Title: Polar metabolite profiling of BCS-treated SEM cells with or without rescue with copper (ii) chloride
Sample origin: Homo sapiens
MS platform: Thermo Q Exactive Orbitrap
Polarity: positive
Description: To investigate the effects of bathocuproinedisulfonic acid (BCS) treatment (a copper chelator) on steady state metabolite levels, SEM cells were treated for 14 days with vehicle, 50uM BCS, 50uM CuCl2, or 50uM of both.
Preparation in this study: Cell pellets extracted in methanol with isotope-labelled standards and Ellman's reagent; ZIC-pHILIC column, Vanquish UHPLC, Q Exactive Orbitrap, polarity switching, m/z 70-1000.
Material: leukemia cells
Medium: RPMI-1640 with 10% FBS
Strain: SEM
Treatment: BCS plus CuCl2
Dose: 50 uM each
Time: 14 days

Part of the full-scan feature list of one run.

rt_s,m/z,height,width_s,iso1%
117,329.210,2.3e5,15,-
117,353.231,2.3e5,15,-
118,293.211,6.3e5,13,-
118,305.210,6.0e5,12,-
118,258.148,5.4e5,10,-
118,384.294,5.0e5,9,-
118,303.194,4.8e5,15,-
118,281.174,4.3e5,13,-
118,78.285,4.3e5,13,-
118,233.174,4.2e5,10,-
118,442.336,4.0e5,6,-
118,349.200,3.9e5,22,-
118,218.138,3.8e5,7,-
118,339.215,3.7e5,15,-
118,289.216,3.4e5,15,-
118,305.247,3.3e5,18,-
118,717.586,3.2e5,13,-
118,366.226,3.1e5,15,-
118,269.211,3.1e5,6,-
118,421.334,3.0e5,67,-
118,251.164,2.9e5,13,-
118,285.184,2.8e5,18,-
118,300.203,2.5e5,10,-
118,337.200,2.4e5,9,-
120,209.060,6.2e5,7,-
120,117.091,6.0e5,7,-
120,255.159,5.0e5,7,-
120,345.205,4.6e5,9,-
120,321.205,4.1e5,19,-
120,309.205,4.0e5,13,-
120,191.128,4.0e5,16,-
120,295.189,4.0e5,15,-
120,101.060,3.8e5,15,-
120,291.195,3.5e5,21,-
120,311.221,3.4e5,12,-
120,225.148,3.3e5,13,-
120,352.247,3.3e5,13,-
120,293.174,3.3e5,31,-
120,307.190,3.1e5,19,-
120,289.179,2.7e5,12,-
